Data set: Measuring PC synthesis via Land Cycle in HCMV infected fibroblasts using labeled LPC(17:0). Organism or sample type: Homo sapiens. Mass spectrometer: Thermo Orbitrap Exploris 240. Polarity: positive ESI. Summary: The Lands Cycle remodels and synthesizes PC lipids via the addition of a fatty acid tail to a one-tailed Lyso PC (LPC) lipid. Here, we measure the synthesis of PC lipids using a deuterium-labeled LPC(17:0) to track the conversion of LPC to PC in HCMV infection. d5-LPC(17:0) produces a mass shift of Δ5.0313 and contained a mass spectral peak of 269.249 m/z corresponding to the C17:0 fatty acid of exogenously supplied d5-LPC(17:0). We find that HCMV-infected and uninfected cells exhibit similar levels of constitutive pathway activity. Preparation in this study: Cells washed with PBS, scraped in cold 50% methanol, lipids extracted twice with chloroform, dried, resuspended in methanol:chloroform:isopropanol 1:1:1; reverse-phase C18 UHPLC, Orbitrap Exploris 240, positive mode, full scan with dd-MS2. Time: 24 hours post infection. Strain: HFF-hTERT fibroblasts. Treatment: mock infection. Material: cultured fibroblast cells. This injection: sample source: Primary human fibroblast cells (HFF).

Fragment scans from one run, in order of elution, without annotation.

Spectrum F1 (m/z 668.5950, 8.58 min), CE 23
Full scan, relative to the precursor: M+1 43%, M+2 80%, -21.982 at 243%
m/e  norm. int.
668.595  100

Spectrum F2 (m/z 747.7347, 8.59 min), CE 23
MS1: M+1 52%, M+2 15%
m/e  norm. int.
184.073  100
185.077  14
606.553  11
617.513  9
628.600  5
701.462  11

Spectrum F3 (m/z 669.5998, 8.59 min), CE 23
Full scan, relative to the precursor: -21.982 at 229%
m/e  norm. int.
668.596  2
669.598  100

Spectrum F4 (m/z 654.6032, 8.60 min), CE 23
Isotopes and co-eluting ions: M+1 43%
m/e  norm. int.
89.801  38
120.723  31
125.462  34
175.811  39
238.518  39
257.355  32
418.152  36
654.610  100

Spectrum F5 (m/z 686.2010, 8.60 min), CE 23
m/e  norm. int.
221.085  11
239.095  15
262.253  22
355.070  35
356.071  13
357.068  31
359.028  16
360.029  13
361.027  23
429.089  41
430.090  37
431.086  100
617.511  21
686.202  17

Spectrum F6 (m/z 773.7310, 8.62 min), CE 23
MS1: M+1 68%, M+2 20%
m/e  norm. int.
102.128  55
184.073  100
185.077  8
264.269  6
614.622  20
632.570  5
632.633  66
633.641  4
753.509  5

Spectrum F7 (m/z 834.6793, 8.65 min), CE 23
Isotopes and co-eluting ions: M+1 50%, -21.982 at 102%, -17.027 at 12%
m/e  norm. int.
747.490  2
834.678  100

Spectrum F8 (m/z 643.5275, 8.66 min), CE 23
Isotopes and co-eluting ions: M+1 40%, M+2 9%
m/e  norm. int.
643.526  100

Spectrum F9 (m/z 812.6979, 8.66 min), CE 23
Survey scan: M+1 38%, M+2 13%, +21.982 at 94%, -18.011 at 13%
m/e  norm. int.
184.073  100
264.269  11
265.272  6
615.626  6
633.637  12
795.689  12

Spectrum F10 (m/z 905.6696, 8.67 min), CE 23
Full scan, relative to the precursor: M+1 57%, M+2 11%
m/e  norm. int.
654.615  6
778.608  49
837.682  100
838.688  8
905.674  4

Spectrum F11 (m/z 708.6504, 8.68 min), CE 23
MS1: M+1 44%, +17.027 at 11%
m/e  norm. int.
76.104  30
87.029  31
88.112  100
99.960  34
157.022  31
169.944  32
184.073  64

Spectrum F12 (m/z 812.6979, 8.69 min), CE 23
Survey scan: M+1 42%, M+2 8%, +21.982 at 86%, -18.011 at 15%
m/e  norm. int.
184.073  100

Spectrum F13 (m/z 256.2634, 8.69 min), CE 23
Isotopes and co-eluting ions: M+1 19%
m/e  norm. int.
256.263  100

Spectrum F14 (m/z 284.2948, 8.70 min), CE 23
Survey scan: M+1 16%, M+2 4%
m/e  norm. int.
284.295  100

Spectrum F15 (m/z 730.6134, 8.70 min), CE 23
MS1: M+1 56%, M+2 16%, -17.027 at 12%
m/e  norm. int.
90.983  8
158.074  8
184.073  100
233.193  7
329.246  10
366.289  8
411.815  9
517.238  8
520.094  10
620.998  7
715.923  9

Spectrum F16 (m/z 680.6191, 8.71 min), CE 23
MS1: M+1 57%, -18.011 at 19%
m/e  norm. int.
88.112  100
107.910  24
178.225  21
184.186  20
221.084  37
225.043  32
239.096  29
245.263  24
331.749  22
593.599  72

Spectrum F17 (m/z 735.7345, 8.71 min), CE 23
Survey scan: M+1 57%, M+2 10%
m/e  norm. int.
184.073  100
185.077  15

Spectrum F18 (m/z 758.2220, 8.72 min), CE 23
m/e  norm. int.
184.073  100
221.084  14
239.095  20
281.051  34
299.062  83
339.290  15
355.070  36
359.029  35
367.321  24
395.352  21
415.037  38
429.089  54
503.107  52
758.226  9

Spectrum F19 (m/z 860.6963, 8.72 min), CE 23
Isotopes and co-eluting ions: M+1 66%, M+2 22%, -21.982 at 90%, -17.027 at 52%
m/e  norm. int.
184.073  1
207.998  1
675.627  1
773.505  1
860.694  100

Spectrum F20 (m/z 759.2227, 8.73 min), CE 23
m/e  norm. int.
184.073  100
281.051  15
299.062  38
300.062  18
355.070  12
356.070  12
359.028  14
367.321  19
395.351  16
416.037  13
429.088  14
430.089  17
503.107  12
504.108  23

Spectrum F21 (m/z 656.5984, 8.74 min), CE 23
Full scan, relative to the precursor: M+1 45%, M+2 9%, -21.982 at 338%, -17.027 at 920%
m/e  norm. int.
233.165  1
264.268  1
265.273  2
286.867  1
656.594  100

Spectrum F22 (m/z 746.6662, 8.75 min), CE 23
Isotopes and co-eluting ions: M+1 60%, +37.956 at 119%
m/e  norm. int.
102.128  8
184.073  100
605.550  16

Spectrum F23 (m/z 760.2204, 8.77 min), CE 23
m/e  norm. int.
184.073  100
299.062  5

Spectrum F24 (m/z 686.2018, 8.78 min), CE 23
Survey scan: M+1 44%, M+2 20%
m/e  norm. int.
221.085  12
225.043  10
239.095  16
355.071  30
356.070  22
357.068  36
359.028  18
360.029  12
361.026  25
429.088  48
430.089  36
431.087  100
667.643  46
686.204  15

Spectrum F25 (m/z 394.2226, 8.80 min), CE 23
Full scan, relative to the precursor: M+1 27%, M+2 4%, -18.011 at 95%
m/e  norm. int.
100.900  60
209.117  100
224.993  76

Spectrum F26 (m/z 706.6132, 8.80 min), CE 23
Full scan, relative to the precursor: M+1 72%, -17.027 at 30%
m/e  norm. int.
184.073  100
212.937  4

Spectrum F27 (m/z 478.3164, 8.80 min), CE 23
m/e  norm. int.
86.060  100
156.905  49
188.147  49
221.927  45
283.259  49
310.311  85
385.936  51

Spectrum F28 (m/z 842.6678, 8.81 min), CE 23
m/e  norm. int.
184.073  100
185.077  9

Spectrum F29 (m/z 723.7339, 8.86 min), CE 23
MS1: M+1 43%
m/e  norm. int.
171.083  52
179.077  74
192.948  55
202.066  100
219.894  53
438.163  60
599.503  73
664.463  64

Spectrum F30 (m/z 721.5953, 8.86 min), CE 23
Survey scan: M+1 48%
m/e  norm. int.
184.073  2
721.594  100

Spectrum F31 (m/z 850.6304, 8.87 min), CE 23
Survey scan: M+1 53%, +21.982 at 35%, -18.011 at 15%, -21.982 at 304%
m/e  norm. int.
102.128  5
120.966  7
164.008  51
184.073  39
566.214  8
687.628  13
709.532  3
709.610  53
710.614  3
782.567  7
791.598  7
807.587  53
808.590  4
850.624  100

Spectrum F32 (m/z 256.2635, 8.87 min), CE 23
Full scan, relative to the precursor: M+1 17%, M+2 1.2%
m/e  norm. int.
256.263  100

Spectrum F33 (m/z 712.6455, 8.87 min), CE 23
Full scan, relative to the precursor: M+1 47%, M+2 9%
m/e  norm. int.
81.023  10
88.112  100
575.906  10
644.597  46
712.639  76

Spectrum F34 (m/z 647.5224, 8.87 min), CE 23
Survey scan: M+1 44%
m/e  norm. int.
264.269  2
647.521  100

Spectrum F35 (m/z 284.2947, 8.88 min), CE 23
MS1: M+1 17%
m/e  norm. int.
284.295  100

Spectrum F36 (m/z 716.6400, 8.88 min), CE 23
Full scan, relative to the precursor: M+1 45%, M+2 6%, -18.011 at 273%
m/e  norm. int.
184.073  67
202.090  42
263.789  29
264.269  47
309.907  28
341.306  66
440.114  29
648.527  100
656.616  34
681.604  55
698.597  97

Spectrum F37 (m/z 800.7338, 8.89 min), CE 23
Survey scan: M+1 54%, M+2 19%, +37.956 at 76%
m/e  norm. int.
102.128  68
184.073  100
754.564  5

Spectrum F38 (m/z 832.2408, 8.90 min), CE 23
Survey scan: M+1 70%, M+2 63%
m/e  norm. int.
149.045  4
184.073  13
221.084  15
225.043  5
239.095  16
281.051  11
299.062  29
355.070  100
359.028  10
415.037  15
429.088  18
503.107  9
789.578  5

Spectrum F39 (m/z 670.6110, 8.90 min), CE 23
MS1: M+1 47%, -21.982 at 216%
m/e  norm. int.
670.610  100

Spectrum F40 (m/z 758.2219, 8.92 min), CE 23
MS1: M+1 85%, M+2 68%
m/e  norm. int.
184.073  100
239.095  8
281.051  10
299.062  32
300.063  17
355.069  12
356.070  8
359.029  11
415.037  12
416.037  11
429.089  12
430.089  17
503.108  8
504.107  22

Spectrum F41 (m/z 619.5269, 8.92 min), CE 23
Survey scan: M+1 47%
m/e  norm. int.
619.529  100

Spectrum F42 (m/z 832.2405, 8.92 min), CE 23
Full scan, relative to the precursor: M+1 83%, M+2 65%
m/e  norm. int.
184.073  35
221.085  21
239.095  30
299.062  44
300.063  26
301.059  22
355.070  94
356.070  100
357.068  94
358.068  53
361.274  20
747.491  82
748.494  55
776.593  99

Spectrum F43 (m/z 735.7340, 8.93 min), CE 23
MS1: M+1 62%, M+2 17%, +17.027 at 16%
m/e  norm. int.
88.112  8
136.068  6
184.073  100
185.077  16
226.083  6
282.896  6
558.092  6
630.614  9
679.836  6

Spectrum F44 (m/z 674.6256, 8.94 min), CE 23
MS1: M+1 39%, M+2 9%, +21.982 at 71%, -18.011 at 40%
m/e  norm. int.
264.268  100
265.272  6
326.286  14
612.608  13
656.620  8
674.625  44

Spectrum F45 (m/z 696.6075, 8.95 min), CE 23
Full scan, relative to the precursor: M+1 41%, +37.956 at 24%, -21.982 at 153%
m/e  norm. int.
696.608  100

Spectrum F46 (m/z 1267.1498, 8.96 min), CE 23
m/e  norm. int.
670.611  100
671.614  6

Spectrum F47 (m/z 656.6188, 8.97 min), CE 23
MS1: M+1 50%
m/e  norm. int.
175.016  23
186.979  22
264.269  36
415.126  20
505.822  21
511.345  21
656.628  100

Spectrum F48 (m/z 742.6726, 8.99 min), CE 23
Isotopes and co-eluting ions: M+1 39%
m/e  norm. int.
102.128  100
126.873  17
151.072  17
183.158  17
272.239  19
515.803  19
555.298  20
675.412  17

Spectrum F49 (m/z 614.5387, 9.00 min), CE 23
m/e  norm. int.
82.060  20
213.847  20
264.268  32
265.273  23
397.329  25
425.363  100
453.394  74

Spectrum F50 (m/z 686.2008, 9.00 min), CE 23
m/e  norm. int.
221.085  10
225.044  8
239.095  7
341.018  8
355.070  37
356.071  16
357.067  35
359.028  22
360.030  12
361.026  25
429.088  54
430.090  34
431.087  100
686.205  18

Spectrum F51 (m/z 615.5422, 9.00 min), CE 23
m/e  norm. int.
132.822  33
133.086  38
179.917  28
193.023  27
398.335  87
417.752  41
425.364  57
426.365  100
453.394  54
454.398  88
535.355  35
602.399  31

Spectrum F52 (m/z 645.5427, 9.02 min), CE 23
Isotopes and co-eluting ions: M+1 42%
m/e  norm. int.
645.542  100

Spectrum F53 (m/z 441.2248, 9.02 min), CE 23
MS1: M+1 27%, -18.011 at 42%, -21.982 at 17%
m/e  norm. int.
441.225  100
441.295  12

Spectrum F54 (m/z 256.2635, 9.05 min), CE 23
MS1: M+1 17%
m/e  norm. int.
256.185  1
256.263  100

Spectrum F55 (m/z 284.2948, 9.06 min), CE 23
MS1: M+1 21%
m/e  norm. int.
284.295  100

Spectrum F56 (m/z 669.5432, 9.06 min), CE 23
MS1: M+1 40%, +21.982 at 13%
m/e  norm. int.
143.122  1
282.278  2
300.289  2
425.362  2
453.394  2
481.426  3
508.446  2
509.456  3
633.638  4
650.643  6
651.647  32
669.542  100

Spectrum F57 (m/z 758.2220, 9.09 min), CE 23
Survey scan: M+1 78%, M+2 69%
m/e  norm. int.
149.045  10
167.056  11
184.073  83
221.084  11
225.043  8
239.095  22
281.051  34
299.062  100
355.070  40
359.028  38
415.037  37
429.088  59
503.107  53
758.223  7

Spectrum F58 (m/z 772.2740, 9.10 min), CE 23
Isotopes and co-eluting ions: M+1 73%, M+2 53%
m/e  norm. int.
91.057  5
131.867  4
149.045  14
167.056  11
184.073  50
221.084  69
225.043  31
239.095  95
281.052  11
295.103  100
299.062  23
313.115  13
355.071  7
369.122  89

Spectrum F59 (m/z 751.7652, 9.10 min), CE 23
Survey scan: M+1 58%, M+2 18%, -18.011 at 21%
m/e  norm. int.
88.112  100
102.128  34
317.227  27
534.506  34
611.531  30
632.633  43

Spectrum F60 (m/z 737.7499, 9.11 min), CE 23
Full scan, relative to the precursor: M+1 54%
m/e  norm. int.
131.910  74
184.074  86
296.365  75
509.714  82
555.515  87
630.660  76
632.738  100

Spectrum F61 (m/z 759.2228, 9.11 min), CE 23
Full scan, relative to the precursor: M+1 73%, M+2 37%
m/e  norm. int.
184.073  100
239.094  17
281.051  17
299.062  57
300.062  30
355.070  23
356.071  17
359.028  14
415.036  15
416.037  17
429.089  21
430.090  26
503.107  13
504.109  33

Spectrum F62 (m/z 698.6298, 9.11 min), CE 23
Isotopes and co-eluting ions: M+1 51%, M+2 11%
m/e  norm. int.
99.994  3
102.128  35
169.010  3
185.879  3
221.084  11
225.043  6
239.095  10
295.103  11
299.061  5
369.121  10
370.122  4
500.832  3
528.902  3
698.624  100

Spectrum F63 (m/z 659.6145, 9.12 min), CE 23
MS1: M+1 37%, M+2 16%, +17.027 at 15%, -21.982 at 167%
m/e  norm. int.
89.060  1
114.109  1
131.090  1
172.975  1
255.080  1
329.012  1
454.914  1
568.254  1
659.614  100

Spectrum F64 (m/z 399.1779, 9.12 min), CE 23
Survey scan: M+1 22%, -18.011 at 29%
m/e  norm. int.
116.107  1
127.112  1
134.117  2
380.352  1
381.354  2
399.178  100

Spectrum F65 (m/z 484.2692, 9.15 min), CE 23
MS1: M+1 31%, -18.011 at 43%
m/e  norm. int.
82.093  10
89.060  20
105.906  9
107.967  11
131.918  9
133.086  16
173.000  9
296.065  9
327.201  9
364.378  9
399.178  22
429.073  9
467.359  14
484.275  100

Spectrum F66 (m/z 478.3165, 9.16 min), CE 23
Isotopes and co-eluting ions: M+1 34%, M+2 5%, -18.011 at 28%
m/e  norm. int.
55.017  100
111.987  86
350.254  98
351.865  82
440.114  91

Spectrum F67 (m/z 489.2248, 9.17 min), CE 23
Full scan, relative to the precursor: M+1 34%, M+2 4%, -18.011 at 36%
m/e  norm. int.
154.152  2
234.951  2
292.240  1
328.952  2
377.188  3
418.998  2
433.252  4
489.225  100

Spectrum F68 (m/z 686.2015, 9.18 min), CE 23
m/e  norm. int.
221.085  11
239.095  9
295.102  7
341.018  9
355.070  39
356.070  21
357.067  32
359.029  23
360.029  12
361.025  30
429.089  58
430.088  34
431.087  100
686.204  22

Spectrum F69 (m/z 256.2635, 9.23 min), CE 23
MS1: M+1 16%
m/e  norm. int.
256.263  100

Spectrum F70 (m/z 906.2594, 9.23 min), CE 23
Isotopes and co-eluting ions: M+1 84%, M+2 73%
m/e  norm. int.
149.045  7
167.056  6
184.073  13
221.084  22
225.043  12
239.095  24
281.051  13
295.103  12
299.062  26
341.018  7
355.070  100
359.028  28
415.037  11
429.089  98

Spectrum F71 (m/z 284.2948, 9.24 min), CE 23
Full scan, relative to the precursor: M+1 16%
m/e  norm. int.
284.295  100

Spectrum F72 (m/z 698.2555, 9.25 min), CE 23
m/e  norm. int.
102.128  100
132.092  11
221.084  28
225.043  23
239.095  26
295.104  44
345.741  10
369.123  42
411.088  10
554.834  12

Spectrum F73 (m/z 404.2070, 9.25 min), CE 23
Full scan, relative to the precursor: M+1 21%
m/e  norm. int.
50.262  87
57.043  89
69.348  93
79.275  95
79.820  89
86.147  100
86.623  97
138.746  81
169.765  97
340.652  90
401.916  98

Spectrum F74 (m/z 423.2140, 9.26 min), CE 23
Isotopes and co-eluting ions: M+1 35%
m/e  norm. int.
65.918  1
69.929  1
105.086  1
140.025  1
161.998  2
192.157  2
262.069  2
423.214  100

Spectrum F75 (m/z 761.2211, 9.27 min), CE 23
m/e  norm. int.
184.073  100
185.077  4

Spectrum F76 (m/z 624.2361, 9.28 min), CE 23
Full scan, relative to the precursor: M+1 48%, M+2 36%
m/e  norm. int.
117.911  76
137.072  66
280.121  65
287.910  75
295.103  100
377.018  70
431.431  67

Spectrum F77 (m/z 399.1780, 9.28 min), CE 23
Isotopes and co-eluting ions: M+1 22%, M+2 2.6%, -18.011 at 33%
m/e  norm. int.
57.957  81
69.547  87
70.141  91
74.854  100
74.856  83
77.743  96
104.232  99
156.658  87
160.910  86
193.251  88
200.566  84
207.389  88
246.528  83
277.644  90

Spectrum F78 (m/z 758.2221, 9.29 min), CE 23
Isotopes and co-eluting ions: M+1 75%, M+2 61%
m/e  norm. int.
167.056  11
184.073  62
221.084  19
225.043  14
239.095  25
281.051  33
295.104  11
299.062  100
341.018  12
355.070  48
359.029  37
415.037  39
429.089  69
503.107  62

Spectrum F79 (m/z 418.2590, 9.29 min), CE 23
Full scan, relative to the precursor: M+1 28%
m/e  norm. int.
53.981  66
68.943  59
69.969  54
86.120  58
133.127  64
202.066  100
390.455  62
418.257  58

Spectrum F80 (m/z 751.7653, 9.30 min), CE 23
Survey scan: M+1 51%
m/e  norm. int.
88.112  55
172.098  29
264.269  38
310.175  26
507.779  30
632.635  100

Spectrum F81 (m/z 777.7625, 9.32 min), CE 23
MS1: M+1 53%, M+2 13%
m/e  norm. int.
85.101  4
102.128  100
184.074  6

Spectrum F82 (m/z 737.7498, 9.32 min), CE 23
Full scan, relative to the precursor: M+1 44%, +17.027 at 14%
m/e  norm. int.
79.016  91
293.048  83
340.963  87
345.336  100
528.974  84

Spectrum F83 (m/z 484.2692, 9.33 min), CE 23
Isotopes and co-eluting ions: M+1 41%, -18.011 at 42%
m/e  norm. int.
58.925  8
89.060  15
133.086  12
197.142  9
209.118  12
217.156  11
251.101  10
257.193  10
317.240  11
399.180  10
467.358  18
484.275  100

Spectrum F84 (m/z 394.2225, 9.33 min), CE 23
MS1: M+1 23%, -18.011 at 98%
m/e  norm. int.
130.017  100
135.041  95
141.144  96
159.133  93

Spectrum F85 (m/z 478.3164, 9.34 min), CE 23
m/e  norm. int.
66.881  100
190.857  86
217.960  89
451.309  94

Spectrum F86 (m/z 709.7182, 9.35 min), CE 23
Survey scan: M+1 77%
m/e  norm. int.
128.924  85
143.859  76
344.103  97
459.559  91
557.113  100

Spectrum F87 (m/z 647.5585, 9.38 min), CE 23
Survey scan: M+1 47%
m/e  norm. int.
647.559  100

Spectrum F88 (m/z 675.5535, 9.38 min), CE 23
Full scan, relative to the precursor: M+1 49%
m/e  norm. int.
264.269  2
675.553  100

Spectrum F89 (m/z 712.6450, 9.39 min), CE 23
m/e  norm. int.
88.112  81
147.985  26
419.915  27
428.280  39
429.278  43
588.295  26
644.181  27
712.640  100

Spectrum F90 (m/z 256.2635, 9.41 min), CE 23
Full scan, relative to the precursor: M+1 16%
m/e  norm. int.
256.186  1
256.263  100

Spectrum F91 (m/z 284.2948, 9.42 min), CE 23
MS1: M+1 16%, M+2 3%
m/e  norm. int.
284.295  100
